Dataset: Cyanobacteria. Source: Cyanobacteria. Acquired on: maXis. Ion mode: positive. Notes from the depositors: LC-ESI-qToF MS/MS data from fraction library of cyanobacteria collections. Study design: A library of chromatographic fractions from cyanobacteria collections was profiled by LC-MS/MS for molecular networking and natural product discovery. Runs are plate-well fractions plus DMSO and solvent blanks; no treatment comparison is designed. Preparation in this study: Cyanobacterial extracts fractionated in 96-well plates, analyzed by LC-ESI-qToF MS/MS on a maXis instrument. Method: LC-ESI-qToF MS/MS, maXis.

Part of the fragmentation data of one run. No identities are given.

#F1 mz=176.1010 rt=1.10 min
158.118(0.183)
156.958(0.067)
148.982(0.064)
147.003(0.133)
146.179(0.054)
146.006(1.000)
145.022(0.057)
144.986(0.130)
143.883(0.067)
137.997(0.061)
137.116(0.059)
137.001(0.559)
136.916(0.076)
126.008(0.080)
125.011(0.199)
118.001(0.149)
117.002(0.177)
116.004(0.853)
110.007(0.054)
108.993(0.081)
108.001(0.079)
106.999(0.921)
101.002(0.353)
100.947(0.054)
99.988(0.154)
98.996(0.079)
97.994(0.484)
81.973(0.056)

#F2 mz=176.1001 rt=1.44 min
174.112(0.064)
171.927(0.058)
158.120(0.070)
156.980(0.053)
153.017(0.053)
148.001(0.086)
147.007(0.136)
146.006(1.000)
145.956(0.069)
140.013(0.145)
138.995(0.088)
138.000(0.067)
137.001(0.655)
134.960(0.054)
134.017(0.067)
132.953(0.063)
130.122(0.146)
126.004(0.076)
125.008(0.080)
117.001(0.077)
116.962(0.077)
116.005(0.974)
114.983(0.077)
109.099(0.066)
108.998(0.074)
107.000(0.525)
101.003(0.569)
97.994(0.222)

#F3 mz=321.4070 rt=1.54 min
319.114(0.178)
279.231(0.615)
261.222(0.174)
260.011(0.167)
247.206(0.207)
246.896(0.229)
243.209(0.193)
242.985(0.549)
242.115(0.160)
241.995(0.193)
240.986(0.905)
219.173(0.167)
210.976(0.174)
207.176(0.204)
199.005(0.185)
194.918(0.160)
188.123(0.178)
182.979(0.185)
167.142(0.174)
164.973(0.403)
162.973(1.000)
161.130(0.204)
151.145(0.160)
151.111(0.178)
151.040(0.160)
150.954(0.189)
149.968(0.196)
147.955(0.207)

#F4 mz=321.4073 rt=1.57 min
319.221(0.170)
319.189(0.118)
302.211(0.133)
285.075(0.123)
279.232(0.157)
279.007(0.118)
277.216(0.141)
262.949(0.128)
259.008(0.131)
245.221(0.123)
245.062(0.131)
243.042(0.141)
241.990(0.144)
240.986(0.927)
188.128(0.115)
184.979(0.136)
183.138(0.115)
181.994(0.125)
180.985(0.462)
162.973(1.000)
150.949(0.120)
143.954(0.123)
140.108(0.115)
137.005(0.162)
123.118(0.136)
114.061(0.115)
101.060(0.123)
95.085(0.222)

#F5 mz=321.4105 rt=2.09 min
319.218(0.175)
319.151(0.199)
280.232(0.351)
279.234(0.506)
279.192(0.279)
276.214(0.239)
265.219(0.223)
261.226(0.243)
259.941(0.183)
246.944(0.179)
245.222(0.183)
240.983(0.701)
238.972(0.183)
207.065(0.183)
182.979(0.287)
180.984(0.219)
166.971(0.191)
166.131(0.235)
164.974(0.223)
163.000(0.223)
162.972(1.000)
150.958(0.183)
150.137(0.207)
147.115(0.179)
135.075(0.183)
134.981(0.179)
119.086(0.187)
112.113(0.195)

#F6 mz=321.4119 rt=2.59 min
319.306(0.261)
319.224(0.255)
308.992(0.255)
308.912(0.273)
304.175(0.255)
280.231(0.521)
279.229(0.321)
279.195(0.455)
246.981(0.267)
246.159(0.303)
243.205(0.297)
242.982(0.497)
240.987(0.564)
223.059(0.285)
217.100(0.297)
183.139(0.273)
181.122(0.267)
180.984(0.995)
179.035(0.249)
174.049(0.261)
166.961(0.564)
165.132(0.352)
163.971(0.261)
162.974(1.000)
143.079(0.255)
138.062(0.255)
126.020(0.249)
109.098(0.279)

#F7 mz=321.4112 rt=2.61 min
319.267(0.523)
319.135(0.676)
311.189(0.406)
306.166(0.442)
281.238(0.406)
280.241(0.478)
279.230(0.415)
264.949(0.406)
259.982(0.523)
251.100(0.613)
246.925(0.460)
244.978(0.450)
243.138(0.406)
242.975(0.946)
241.109(0.433)
219.192(0.523)
219.169(0.424)
202.974(0.415)
193.161(0.442)
180.981(0.595)
174.112(0.460)
162.971(1.000)
160.137(0.793)
143.110(0.442)
141.095(0.469)
123.116(0.406)
123.089(0.433)
109.100(0.460)

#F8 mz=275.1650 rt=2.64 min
273.164(0.250)
262.990(0.316)
261.994(1.000)
261.119(0.211)
260.993(0.206)
259.994(0.824)
257.953(0.206)
257.244(0.211)
221.081(0.219)
219.104(0.237)
216.939(0.215)
216.102(0.202)
199.028(0.197)
197.115(0.899)
197.012(0.197)
196.091(0.342)
195.091(0.246)
187.085(0.193)
187.042(0.202)
183.048(0.189)
168.067(0.193)
151.114(0.237)
149.047(0.206)
137.057(0.189)
131.089(0.311)
121.067(0.219)
107.092(0.219)
106.997(0.281)

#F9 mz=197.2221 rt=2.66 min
195.097(0.174)
180.108(0.136)
179.106(1.000)
167.042(0.079)
166.999(0.084)
166.049(0.107)
161.095(0.318)
157.043(0.115)
152.074(0.078)
151.117(0.095)
150.950(0.092)
146.072(0.078)
137.060(0.092)
136.124(0.079)
135.116(0.194)
134.104(0.145)
133.099(0.310)
128.064(0.082)
122.093(0.103)
119.087(0.084)
118.082(0.081)
118.043(0.084)
117.066(0.120)
109.104(0.097)
107.084(0.331)
105.068(0.165)
91.054(0.100)
61.887(0.082)

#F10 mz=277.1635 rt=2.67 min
275.017(1.000)
269.061(0.067)
262.993(0.107)
261.992(0.372)
261.193(0.054)
261.110(0.071)
261.004(0.060)
260.207(0.055)
259.997(0.314)
259.107(0.066)
227.172(0.064)
219.101(0.094)
219.045(0.072)
197.114(0.422)
195.090(0.108)
183.056(0.057)
182.114(0.056)
182.079(0.056)
181.075(0.098)
179.108(0.108)
168.070(0.060)
159.051(0.060)
158.097(0.054)
136.050(0.053)
135.115(0.068)
133.101(0.054)
109.098(0.065)
102.055(0.055)

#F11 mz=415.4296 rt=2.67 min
413.132(0.056)
366.062(0.063)
358.041(0.058)
333.111(0.046)
319.064(0.045)
311.098(0.057)
310.111(0.052)
303.093(0.052)
302.155(0.048)
298.078(0.058)
284.138(0.051)
251.031(0.050)
238.974(0.056)
237.108(0.141)
223.133(0.051)
223.096(0.068)
220.101(0.150)
219.098(1.000)
216.980(0.054)
215.001(0.045)
213.036(0.051)
210.119(0.054)
204.098(0.057)
203.136(0.054)
162.994(0.061)
127.151(0.064)
124.074(0.063)
115.060(0.050)

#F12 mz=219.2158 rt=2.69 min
217.103(1.000)
217.068(0.210)
216.971(0.162)
198.991(0.158)
197.041(0.206)
189.120(0.303)
180.986(0.175)
177.082(0.228)
173.082(0.210)
173.014(0.180)
171.031(0.272)
166.033(0.206)
165.117(0.268)
162.970(0.202)
159.009(0.285)
157.030(0.259)
154.992(0.210)
153.964(0.180)
150.086(0.246)
142.998(0.175)
140.993(0.193)
139.915(0.193)
134.955(0.566)
129.053(0.338)
124.990(0.189)
118.923(0.153)
115.973(0.167)
113.968(0.254)

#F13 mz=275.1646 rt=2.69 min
273.115(0.134)
263.010(0.086)
261.991(0.892)
260.996(0.306)
260.026(0.114)
259.993(1.000)
246.982(0.084)
224.857(0.088)
219.096(0.090)
212.070(0.116)
211.074(0.082)
205.063(0.108)
199.067(0.086)
198.122(0.142)
197.118(0.414)
196.096(0.181)
196.044(0.088)
195.091(0.261)
194.081(0.097)
191.071(0.082)
181.076(0.080)
179.105(0.082)
162.099(0.093)
161.105(0.091)
139.112(0.082)
134.117(0.091)
133.098(0.106)
109.065(0.091)

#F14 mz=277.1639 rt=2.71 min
275.017(1.000)
262.998(0.052)
261.991(0.305)
260.999(0.070)
259.994(0.124)
256.111(0.022)
235.139(0.020)
233.123(0.022)
223.094(0.022)
219.875(0.020)
219.099(0.064)
197.117(0.295)
196.097(0.049)
195.089(0.107)
195.059(0.021)
184.071(0.022)
181.073(0.028)
179.103(0.040)
166.949(0.026)
163.115(0.025)
147.117(0.021)
137.093(0.021)
133.100(0.031)
109.100(0.021)

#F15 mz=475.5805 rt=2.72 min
473.340(0.826)
473.256(0.623)
473.215(0.913)
456.294(0.768)
452.202(0.623)
417.148(0.667)
398.145(0.826)
348.156(0.681)
319.095(0.623)
309.131(0.623)
281.140(0.623)
279.102(0.667)
277.016(0.681)
266.122(0.710)
261.125(1.000)
260.139(0.638)
236.137(0.797)
233.144(0.870)
223.094(0.768)
217.085(0.942)
215.079(0.681)
213.088(0.768)
187.036(0.667)
159.111(0.623)
157.105(0.695)
148.108(0.695)
137.098(0.884)
102.991(0.623)

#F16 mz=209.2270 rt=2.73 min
207.138(0.335)
197.120(1.000)
196.055(0.304)
195.034(0.251)
192.974(0.272)
192.950(0.257)
191.937(0.251)
178.946(0.251)
178.114(0.351)
175.107(0.267)
172.013(0.257)
169.072(0.299)
168.995(0.309)
168.095(0.283)
166.993(0.267)
164.067(0.241)
163.062(0.330)
162.050(0.325)
151.074(0.409)
148.064(0.246)
147.117(0.251)
141.018(0.277)
139.038(0.267)
137.000(0.272)
134.984(0.272)
134.022(0.277)
132.092(0.272)
109.095(0.299)

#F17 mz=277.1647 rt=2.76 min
275.018(1.000)
273.109(0.034)
262.998(0.040)
261.992(0.303)
260.999(0.133)
259.994(0.118)
252.232(0.045)
249.101(0.034)
242.997(0.042)
242.105(0.041)
219.095(0.204)
216.086(0.038)
215.132(0.038)
213.163(0.040)
200.099(0.038)
198.120(0.067)
197.118(0.451)
197.015(0.042)
196.099(0.087)
195.091(0.083)
188.082(0.034)
182.084(0.034)
181.075(0.085)
179.105(0.088)
161.095(0.058)
135.115(0.034)
133.099(0.034)
118.041(0.034)

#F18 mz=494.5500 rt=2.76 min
492.228(0.495)
491.200(0.619)
479.208(0.562)
476.273(0.457)
464.267(0.486)
435.151(0.476)
419.173(0.457)
415.207(0.619)
403.147(0.495)
381.181(0.486)
358.187(0.476)
339.175(0.505)
321.146(0.476)
314.160(0.533)
309.128(0.476)
300.270(1.000)
283.155(0.448)
264.104(0.505)
234.986(0.448)
234.145(0.476)
219.130(0.562)
210.095(0.505)
205.048(0.476)
179.107(0.457)
176.094(0.543)
167.109(0.457)
162.971(0.572)
91.057(0.495)

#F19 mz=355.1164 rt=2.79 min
353.180(0.077)
353.119(0.088)
352.927(1.000)
342.904(0.107)
341.900(0.109)
340.907(0.163)
339.904(0.542)
338.917(0.163)
337.905(0.144)
327.894(0.078)
301.114(0.113)
295.024(0.070)
277.132(0.086)
276.006(0.115)
275.098(0.118)
275.006(0.096)
274.009(0.120)
272.997(0.181)
259.103(0.066)
257.026(0.066)
251.077(0.068)
245.036(0.070)
227.153(0.083)
220.968(0.081)
198.128(0.076)
165.091(0.068)
152.072(0.086)
99.082(0.070)

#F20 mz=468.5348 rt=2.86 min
426.276(0.451)
423.284(0.827)
422.281(0.782)
419.097(0.421)
414.236(0.436)
410.298(0.511)
407.247(0.421)
402.202(0.459)
386.209(0.413)
380.200(0.443)
379.234(0.624)
373.148(0.391)
365.230(1.000)
364.258(0.496)
363.245(0.443)
355.208(0.496)
349.037(0.429)
342.226(0.496)
307.178(0.473)
272.765(0.443)
269.172(0.834)
269.133(0.443)
241.067(0.429)
233.154(0.391)
218.098(0.518)
181.020(0.398)
151.115(0.473)
109.096(0.406)

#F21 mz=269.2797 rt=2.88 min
267.118(1.000)
256.822(0.083)
253.229(0.083)
253.159(0.092)
250.142(0.104)
249.141(0.082)
245.105(0.078)
231.132(0.078)
227.090(0.162)
211.150(0.078)
210.139(0.078)
209.108(0.104)
209.075(0.124)
198.076(0.078)
193.127(0.087)
193.083(0.114)
191.046(0.147)
190.085(0.093)
189.127(0.141)
181.063(0.093)
171.120(0.076)
146.009(0.076)
142.073(0.080)
137.066(0.078)
135.930(0.092)
133.101(0.079)
122.105(0.076)
109.098(0.127)

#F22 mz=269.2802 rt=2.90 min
267.164(0.408)
267.118(1.000)
253.128(0.377)
249.146(0.716)
248.970(0.385)
235.143(0.623)
227.089(0.392)
224.134(0.400)
218.086(0.454)
211.201(0.346)
210.067(0.369)
205.113(0.615)
193.116(0.577)
191.050(0.416)
190.161(0.354)
190.090(0.369)
179.109(0.746)
173.040(0.346)
165.048(0.392)
164.027(0.446)
157.097(0.362)
155.978(0.392)
151.135(0.416)
151.116(0.369)
131.022(0.400)
124.988(0.354)
115.056(0.492)
107.046(0.392)

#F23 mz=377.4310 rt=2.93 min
375.670(0.187)
375.210(1.000)
375.149(0.324)
358.229(0.263)
333.172(0.187)
331.158(0.248)
328.165(0.214)
319.158(0.187)
285.087(0.225)
283.139(0.187)
271.163(0.195)
262.100(0.198)
219.071(0.187)
209.136(0.206)
208.062(0.198)
206.052(0.210)
205.102(0.221)
194.121(0.206)
189.098(0.202)
186.973(0.233)
177.030(0.206)
164.966(0.237)
153.089(0.305)
151.074(0.195)
150.098(0.183)
148.048(0.206)
109.098(0.195)
107.083(0.294)

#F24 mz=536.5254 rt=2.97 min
534.280(1.000)
533.305(0.352)
518.251(0.392)
516.278(0.375)
505.209(0.500)
504.214(0.596)
490.221(0.483)
478.195(0.466)
453.221(0.364)
452.221(0.432)
442.194(0.386)
425.198(0.335)
422.164(0.523)
421.165(0.432)
413.232(0.335)
393.150(0.398)
370.694(0.330)
331.145(0.364)
281.138(0.449)
277.172(0.415)
270.152(0.528)
269.154(0.483)
265.001(0.335)
252.138(0.341)
216.031(0.324)
210.096(0.426)
163.112(0.375)
121.067(0.392)

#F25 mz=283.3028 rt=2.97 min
281.134(1.000)
269.154(0.181)
268.269(0.167)
263.197(0.167)
263.127(0.246)
255.205(0.188)
249.149(0.271)
244.153(0.205)
239.180(0.177)
227.136(0.184)
226.091(0.226)
221.120(0.330)
215.190(0.170)
198.145(0.167)
188.142(0.194)
177.091(0.198)
175.111(0.156)
171.098(0.167)
170.046(0.163)
167.094(0.177)
166.991(0.156)
157.100(0.156)
155.049(0.181)
153.039(0.167)
148.099(0.170)
147.006(0.188)
137.068(0.184)
111.117(0.160)

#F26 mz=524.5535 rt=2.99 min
522.253(0.796)
493.248(0.508)
492.245(1.000)
474.231(0.591)
472.208(0.371)
422.836(0.371)
409.190(0.606)
394.187(0.371)
391.159(0.386)
370.200(0.371)
361.164(0.432)
356.149(0.417)
347.185(0.364)
315.110(0.356)
309.125(0.379)
297.178(0.402)
289.143(0.386)
282.139(0.424)
281.136(0.500)
264.108(0.462)
255.153(0.440)
255.124(0.371)
254.075(0.364)
223.091(0.462)
195.151(0.402)
131.088(0.500)
115.073(0.356)
101.060(0.349)

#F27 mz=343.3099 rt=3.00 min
341.183(1.000)
341.093(0.464)
318.116(0.522)
303.235(0.579)
299.126(0.571)
297.213(0.464)
292.155(0.379)
291.195(0.493)
289.176(0.522)
276.136(0.393)
273.190(0.621)
269.094(0.436)
265.142(1.000)
264.125(0.929)
263.074(0.393)
258.112(0.429)
237.108(0.386)
218.057(0.414)
215.149(0.414)
212.136(0.379)
205.154(0.400)
183.090(0.393)
179.109(0.379)
177.118(0.379)
167.104(0.864)
159.111(0.407)
134.103(0.386)
133.101(0.372)

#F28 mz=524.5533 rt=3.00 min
522.322(0.379)
522.252(0.714)
506.268(0.422)
493.253(0.389)
492.245(1.000)
492.174(0.287)
411.168(0.314)
409.194(0.514)
405.700(0.335)
402.118(0.297)
394.170(0.362)
383.664(0.292)
380.194(0.487)
355.136(0.303)
348.169(0.411)
329.189(0.341)
309.121(0.443)
305.133(0.297)
291.149(0.303)
282.152(0.292)
281.132(0.417)
264.130(0.384)
261.118(0.281)
255.072(0.287)
244.038(0.303)
224.127(0.303)
224.007(0.335)
191.142(0.497)

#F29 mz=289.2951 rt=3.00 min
283.136(0.543)
274.216(0.422)
273.181(1.000)
263.200(0.379)
255.182(0.517)
253.073(0.379)
252.732(0.465)
251.204(0.440)
246.203(0.543)
230.132(0.422)
225.096(0.448)
223.160(0.431)
214.062(0.457)
213.130(0.612)
212.099(0.414)
210.109(0.379)
209.112(0.457)
189.093(0.526)
179.045(0.465)
177.165(0.371)
177.088(0.440)
162.101(0.405)
152.985(0.405)
152.005(0.414)
141.071(0.405)
109.100(0.388)
105.085(0.551)
91.055(0.379)

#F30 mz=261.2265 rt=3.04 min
259.287(0.400)
259.132(0.736)
259.081(1.000)
244.148(0.456)
243.172(0.384)
233.097(0.704)
230.882(0.392)
215.129(0.400)
205.099(0.376)
201.090(0.592)
201.042(0.560)
199.174(0.448)
194.064(0.432)
190.076(0.800)
185.982(0.376)
185.112(0.400)
183.115(0.416)
181.085(0.448)
179.109(0.624)
177.063(0.392)
175.154(0.408)
175.077(0.384)
164.038(0.424)
151.112(0.432)
148.039(0.528)
135.082(0.432)
119.086(0.392)
98.022(0.472)

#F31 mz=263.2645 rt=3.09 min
261.177(0.348)
261.110(1.000)
256.785(0.374)
249.062(0.290)
247.107(0.329)
246.073(0.335)
245.197(0.323)
235.087(0.303)
234.155(0.348)
229.117(0.368)
222.077(0.303)
220.178(0.297)
220.106(0.323)
204.110(0.368)
202.924(0.335)
197.021(0.290)
194.036(0.290)
185.094(0.297)
180.946(0.297)
179.108(0.323)
179.078(0.394)
158.110(0.368)
157.105(0.381)
156.095(0.316)
150.069(0.361)
148.041(0.290)
103.030(0.355)
100.855(0.342)

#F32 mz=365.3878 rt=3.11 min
363.217(0.258)
363.176(0.711)
346.184(0.113)
325.135(0.111)
321.152(0.160)
320.162(0.131)
319.152(1.000)
317.170(0.115)
308.989(0.113)
289.179(0.166)
285.106(0.123)
263.122(0.216)
251.124(0.206)
249.107(0.129)
235.126(0.448)
234.123(0.327)
233.112(0.357)
221.117(0.190)
218.129(0.157)
207.105(0.139)
205.086(0.184)
197.113(0.125)
181.098(0.111)
179.074(0.121)
166.098(0.109)
153.054(0.153)
151.148(0.117)
151.072(0.119)

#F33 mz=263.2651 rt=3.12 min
261.126(0.957)
261.079(0.742)
247.129(0.667)
246.054(0.538)
218.075(0.505)
207.052(0.667)
205.098(0.516)
200.053(0.806)
197.113(0.602)
189.098(0.516)
186.134(0.505)
182.069(0.720)
175.110(0.613)
173.095(0.806)
164.036(0.516)
161.058(1.000)
151.116(0.516)
150.058(0.634)
147.081(0.581)
147.050(0.505)
141.069(0.634)
137.095(0.495)
133.109(0.495)
123.079(0.591)
121.098(0.527)
121.028(0.677)
110.069(0.495)
95.083(0.559)

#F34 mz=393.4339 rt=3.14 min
391.206(1.000)
391.170(0.336)
389.243(0.174)
376.241(0.162)
374.204(0.171)
349.125(0.171)
347.226(0.155)
341.204(0.155)
316.194(0.301)
311.161(0.171)
277.120(0.132)
263.170(0.155)
260.098(0.134)
240.086(0.148)
237.154(0.137)
233.148(0.139)
227.145(0.127)
224.980(0.130)
203.042(0.157)
189.054(0.215)
181.064(0.143)
167.031(0.206)
163.116(0.146)
156.978(0.139)
156.124(0.127)
154.095(0.137)
149.093(0.199)
149.058(0.178)

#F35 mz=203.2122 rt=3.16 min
190.071(0.903)
188.117(0.774)
185.139(0.919)
176.971(0.709)
175.085(0.758)
169.121(0.694)
167.035(0.823)
164.106(1.000)
164.068(0.838)
163.114(0.758)
162.076(0.855)
162.056(0.709)
160.999(0.694)
159.115(0.855)
155.082(0.709)
154.078(0.806)
151.048(0.806)
150.950(0.791)
137.961(0.742)
137.094(0.726)
137.056(0.887)
135.084(0.806)
133.098(0.677)
133.062(0.838)
123.118(0.871)
119.090(0.677)
109.100(1.000)
95.083(0.791)

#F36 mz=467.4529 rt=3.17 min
465.224(0.171)
453.248(0.162)
452.289(0.249)
441.288(0.162)
440.292(0.262)
420.080(0.165)
387.176(0.212)
357.172(0.165)
351.167(0.165)
346.127(0.246)
345.129(0.262)
298.082(0.174)
248.147(1.000)
247.125(0.259)
246.128(0.159)
230.117(0.171)
196.078(0.171)
193.098(0.181)
192.083(0.243)
178.074(0.215)
162.033(0.187)
161.075(0.159)
152.116(0.162)
144.076(0.165)
138.035(0.243)
124.120(0.162)
120.086(0.178)
108.080(0.206)

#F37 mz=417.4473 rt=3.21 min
415.209(1.000)
401.185(0.396)
387.222(0.584)
387.187(0.423)
360.114(0.362)
357.200(0.698)
355.188(0.463)
339.095(0.826)
337.175(0.470)
337.138(0.362)
332.664(0.423)
328.197(0.389)
327.184(0.369)
306.127(0.383)
297.101(0.463)
287.171(0.389)
234.185(0.349)
219.090(0.551)
218.127(0.551)
215.152(0.369)
203.084(0.416)
184.968(0.349)
183.067(0.416)
177.091(0.651)
175.119(0.403)
170.080(0.430)
167.065(0.523)
150.103(0.463)

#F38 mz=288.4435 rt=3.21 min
273.218(0.373)
273.184(1.000)
268.063(0.420)
257.138(0.347)
255.151(0.347)
243.075(0.333)
233.121(0.387)
231.136(0.533)
217.117(0.480)
207.087(0.393)
196.131(0.333)
193.155(0.360)
192.118(0.400)
189.063(0.360)
171.115(0.367)
170.108(0.647)
160.139(0.393)
159.078(0.493)
147.081(0.500)
145.116(0.513)
143.992(0.347)
143.108(0.327)
140.007(0.353)
137.059(0.333)
119.083(0.333)
109.065(0.327)
107.082(0.367)
95.052(0.373)

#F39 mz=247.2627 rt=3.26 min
245.121(0.859)
245.095(0.984)
242.112(0.844)
227.106(1.000)
227.079(0.766)
219.083(0.828)
211.141(0.703)
201.167(0.688)
201.057(0.781)
199.053(0.734)
182.165(0.797)
179.040(0.797)
174.062(0.672)
173.127(0.781)
171.122(0.688)
171.094(0.734)
170.059(0.688)
169.088(0.907)
168.981(0.703)
163.152(0.688)
163.045(0.766)
159.116(0.781)
157.048(0.719)
154.075(0.719)
153.027(0.984)
135.114(0.766)
131.086(0.734)
125.015(0.844)

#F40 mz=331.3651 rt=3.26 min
329.136(0.901)
329.074(0.416)
327.934(0.446)
315.192(1.000)
293.213(0.455)
277.119(0.505)
267.165(0.426)
247.140(0.515)
231.107(0.683)
227.109(0.545)
225.078(0.426)
221.118(0.525)
212.026(0.455)
211.108(0.436)
207.162(0.406)
205.196(0.436)
188.115(0.475)
186.069(0.535)
181.085(0.406)
179.106(0.594)
177.088(0.495)
177.059(0.406)
165.002(0.446)
161.092(0.495)
155.082(0.436)
151.113(0.455)
149.061(0.446)
140.144(0.574)

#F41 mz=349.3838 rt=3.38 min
347.286(0.105)
347.183(0.376)
333.210(0.103)
332.192(0.290)
331.189(0.191)
313.176(0.130)
304.157(0.181)
303.157(0.638)
301.142(0.165)
273.181(0.141)
273.143(0.131)
263.155(0.183)
262.153(1.000)
261.146(0.263)
247.131(0.282)
245.148(0.181)
244.143(0.232)
243.129(0.119)
220.143(0.107)
219.137(0.126)
207.097(0.121)
206.125(0.173)
203.139(0.187)
203.108(0.111)
165.089(0.197)
161.096(0.118)
151.070(0.122)
133.063(0.109)

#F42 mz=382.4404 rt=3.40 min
380.208(0.228)
346.197(0.215)
343.133(0.228)
340.194(0.224)
332.172(0.250)
319.666(0.233)
318.239(1.000)
316.140(0.219)
307.170(0.224)
304.238(0.211)
303.208(0.246)
293.109(0.211)
288.235(0.228)
278.105(0.276)
261.227(0.224)
251.186(0.246)
242.171(0.237)
229.156(0.219)
225.058(0.272)
224.071(0.268)
221.141(0.233)
213.135(0.224)
201.173(0.206)
185.131(0.259)
175.110(0.224)
148.111(0.259)
148.074(0.562)
135.078(0.272)

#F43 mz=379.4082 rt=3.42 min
377.226(0.892)
377.193(0.754)
360.229(0.308)
356.737(0.241)
340.130(0.246)
331.222(0.236)
327.190(0.262)
321.180(0.267)
318.239(1.000)
317.205(0.303)
314.219(0.241)
304.283(0.241)
275.051(0.246)
261.197(0.241)
260.212(0.303)
241.101(0.231)
206.070(0.308)
196.126(0.287)
194.108(0.236)
193.080(0.431)
189.129(0.267)
181.099(0.231)
163.053(0.241)
155.068(0.262)
149.130(0.231)
147.118(0.287)
139.046(0.313)
109.105(0.287)

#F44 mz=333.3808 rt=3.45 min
331.188(1.000)
331.150(0.283)
316.204(0.150)
315.196(0.385)
314.222(0.222)
299.203(0.170)
297.186(0.262)
297.118(0.150)
279.171(0.177)
275.988(0.182)
273.103(0.155)
239.150(0.140)
235.127(0.140)
232.927(0.137)
210.076(0.160)
208.146(0.143)
197.130(0.247)
195.116(0.165)
189.143(0.160)
186.056(0.137)
176.082(0.137)
169.103(0.173)
163.108(0.137)
161.095(0.230)
153.092(0.288)
143.084(0.137)
135.080(0.135)
113.060(0.135)

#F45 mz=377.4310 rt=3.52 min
375.213(1.000)
375.129(0.391)
365.180(0.349)
359.182(0.266)
349.253(0.271)
318.216(0.271)
317.207(0.302)
303.210(0.271)
302.158(0.323)
300.199(0.365)
299.200(0.370)
297.189(0.266)
289.215(0.307)
263.162(0.255)
257.190(0.380)
253.201(0.287)
249.107(0.276)
232.120(0.261)
231.136(0.266)
227.160(0.255)
219.096(0.287)
217.080(0.281)
212.125(0.333)
194.085(0.370)
177.089(0.318)
157.103(0.276)
153.089(0.318)
127.007(0.276)

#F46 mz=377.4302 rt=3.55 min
375.211(0.704)
358.211(1.000)
341.210(0.605)
335.228(0.556)
334.192(0.605)
333.206(0.728)
321.201(0.556)
312.138(0.728)
299.210(0.556)
297.965(0.654)
296.682(0.568)
290.207(0.704)
279.162(0.605)
273.193(0.593)
257.081(0.654)
223.154(0.543)
221.153(0.556)
217.083(0.741)
215.142(0.531)
193.081(0.605)
184.126(0.691)
181.120(0.629)
175.148(0.543)
164.966(0.691)
158.074(0.593)
153.092(0.531)
151.109(0.629)
146.106(0.765)

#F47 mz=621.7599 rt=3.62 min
616.414(0.082)
566.469(0.091)
560.170(0.120)
534.305(0.078)
499.784(0.080)
484.772(0.100)
476.711(0.084)
474.225(0.097)
447.176(0.080)
407.198(0.080)
334.207(0.295)
333.202(1.000)
315.193(0.229)
313.180(0.091)
312.219(0.078)
311.218(0.324)
309.242(0.102)
301.216(0.076)
299.196(0.086)
273.233(0.078)
264.118(0.082)
224.912(0.097)
219.093(0.078)
207.982(0.078)
203.114(0.098)
190.132(0.080)
182.110(0.087)
117.071(0.084)

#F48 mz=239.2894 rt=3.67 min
237.123(0.103)
203.142(0.095)
199.068(0.071)
187.156(0.068)
183.101(0.083)
180.989(0.095)
180.143(0.109)
179.142(1.000)
178.078(0.076)
177.083(0.068)
174.076(0.092)
169.054(0.076)
162.974(0.165)
161.129(0.097)
153.059(0.081)
149.135(0.081)
146.108(0.089)
144.947(0.073)
140.036(0.070)
137.060(0.192)
124.120(0.078)
124.054(0.081)
123.116(0.076)
121.063(0.068)
119.051(0.071)
116.050(0.084)
109.061(0.184)
107.086(0.073)

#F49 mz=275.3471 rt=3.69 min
273.164(0.460)
257.193(0.433)
247.238(0.331)
239.193(0.331)
238.080(0.358)
236.979(0.311)
187.017(0.392)
179.139(0.338)
178.155(0.324)
177.045(0.412)
175.111(0.419)
164.109(0.358)
160.140(0.331)
150.093(0.351)
148.113(0.324)
147.112(0.365)
135.115(0.311)
135.083(0.392)
133.100(1.000)
125.091(0.338)
123.118(0.365)
123.048(0.318)
121.098(0.304)
121.063(0.392)
118.067(0.304)
112.086(0.412)
107.086(0.520)
105.082(0.378)

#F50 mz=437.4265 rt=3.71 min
435.275(1.000)
435.205(0.614)
389.175(0.489)
388.728(0.500)
377.229(0.719)
376.262(0.635)
375.217(0.948)
367.181(0.604)
366.245(0.677)
363.208(0.573)
359.193(0.791)
357.205(0.510)
351.159(0.531)
309.014(0.489)
281.185(0.677)
259.098(0.573)
248.133(0.656)
241.157(0.489)
226.136(0.500)
223.071(0.531)
219.025(0.489)
211.136(0.500)
205.054(0.479)
185.988(0.500)
182.160(0.479)
167.004(0.500)
119.086(0.583)
113.055(0.479)

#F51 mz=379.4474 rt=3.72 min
377.229(1.000)
377.197(0.535)
371.204(0.119)
362.274(0.100)
351.176(0.110)
345.094(0.102)
338.115(0.121)
309.140(0.098)
301.211(0.098)
293.214(0.113)
284.108(0.104)
267.172(0.121)
263.178(0.102)
253.198(0.104)
247.131(0.131)
245.193(0.110)
211.114(0.229)
209.099(0.104)
205.103(0.106)
203.102(0.098)
196.102(0.098)
195.098(0.256)
183.123(0.100)
177.152(0.106)
150.984(0.098)
149.093(0.100)
127.077(0.108)
109.102(0.113)
